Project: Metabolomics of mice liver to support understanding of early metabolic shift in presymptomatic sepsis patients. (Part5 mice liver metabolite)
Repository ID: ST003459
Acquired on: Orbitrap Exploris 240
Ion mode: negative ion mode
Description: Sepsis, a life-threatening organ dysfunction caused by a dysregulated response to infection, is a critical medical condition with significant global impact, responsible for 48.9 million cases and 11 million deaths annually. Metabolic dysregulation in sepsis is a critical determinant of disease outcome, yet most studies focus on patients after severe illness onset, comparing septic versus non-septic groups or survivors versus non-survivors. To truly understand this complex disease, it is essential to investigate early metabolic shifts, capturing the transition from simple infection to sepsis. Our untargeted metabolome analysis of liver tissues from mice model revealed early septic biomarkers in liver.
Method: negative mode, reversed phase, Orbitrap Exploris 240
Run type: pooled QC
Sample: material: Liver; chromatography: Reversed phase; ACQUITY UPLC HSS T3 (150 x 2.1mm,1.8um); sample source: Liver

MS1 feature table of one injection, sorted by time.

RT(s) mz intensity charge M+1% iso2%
396 357.164 2.7e5 - - -
396 586.268 2.5e5 - - -
396 343.096 1.8e5 - - -
396 311.159 1.5e5 - - -
396 576.239 1.4e5 1 43 -
396 333.068 1.3e5 - - -
396 379.146 1.3e5 - - -
396 369.044 1.2e5 - - -
396 414.186 1.2e5 - - -
396 386.098 7.7e4 - - -
396 342.088 7.6e4 - - -
396 345.096 7.4e4 - - -
396 371.041 7.1e4 - - -
396 411.084 6.7e4 - - -
396 392.050 5.1e4 - - -
396 359.140 5.1e4 - - -
396 335.065 4.9e4 - - -
396 384.099 4.8e4 - - -
396 489.027 4.6e4 - - -
396 279.148 4.3e4 - - -
396 332.060 4.0e4 - - -
397 366.146 2.8e5 - - -
397 644.306 1.0e5 - - -
397 286.177 9.6e4 - - -
397 530.187 7.2e4 - - -
397 448.170 6.4e4 - - -
397 458.212 6.3e4 - - -
397 370.154 5.4e4 - - -
397 501.247 5.0e4 - - -
397 380.182 4.3e4 - - -
397 380.196 4.2e4 - - -
397 399.273 2.0e5 1 16 -
397 371.266 1.7e5 1 16 -
397 680.817 9.7e4 2 70 -
397 333.113 8.4e4 - - -
397 407.193 6.9e4 - - -
397 480.139 6.8e4 - - -
397 152.978 5.0e4 - - -
397 719.409 4.0e4 - - -
397 431.252 4.0e4 - - -
398 754.401 6.6e4 - - -
398 705.408 6.6e4 - - -
398 348.193 4.6e4 - - -
398 732.426 3.8e4 - - -
399 489.124 1.4e5 - - -
399 259.130 1.1e5 - - -
399 411.108 7.3e4 - - -
399 421.209 6.8e4 - - -
399 858.459 4.4e4 - - -
399 556.261 3.8e4 - - -
399 334.123 1.9e5 - - -
399 326.209 1.8e5 - - -
399 430.181 1.1e5 - - -
399 371.230 1.1e5 - - -
399 485.223 8.8e4 - - -
399 865.019 7.5e4 2 94 -
399 279.084 5.2e4 - - -
399 605.831 4.6e4 - - -
400 314.209 1.1e5 - - -
400 360.214 1.0e5 - - -
400 897.452 1.0e5 2 95 -
400 428.202 9.9e4 - - -
400 350.185 9.8e4 - - -
400 328.224 9.3e4 - - -
400 159.066 8.4e4 - - -
400 443.251 6.4e4 - - -
400 445.230 6.2e4 - - -
400 429.235 5.8e4 - - -
400 241.119 4.5e4 - - -
401 885.488 2.3e5 1 48 -
401 344.182 1.5e5 - - -
401 575.767 8.6e4 - - -
401 392.183 8.0e4 1 29 -
401 548.270 7.2e4 1 54 -
401 373.188 6.1e4 - - -
402 343.096 2.5e5 - - -
402 368.036 2.3e5 - - -
402 311.159 2.2e5 - - -
402 370.033 1.3e5 - - -
402 333.068 1.3e5 - - -
402 379.146 1.2e5 - - -
402 369.044 1.2e5 - - -
402 345.096 1.1e5 - - -
402 386.099 1.1e5 - - -
402 342.088 1.1e5 - - -
402 411.084 1.0e5 - - -
402 401.071 9.5e4 - - -
402 456.081 8.4e4 - - -
402 384.099 8.2e4 - - -
402 279.148 7.1e4 - - -
402 670.311 6.2e4 - - -
402 335.065 6.2e4 - - -
402 529.300 6.0e4 - - -
402 699.862 5.4e4 2 62 -
402 376.070 4.9e4 - - -
402 244.168 4.1e4 - - -
402 227.038 4.0e4 - - -
402 392.050 3.8e4 - - -
402 472.173 1.7e5 - - -
402 759.405 1.6e5 1 42 -
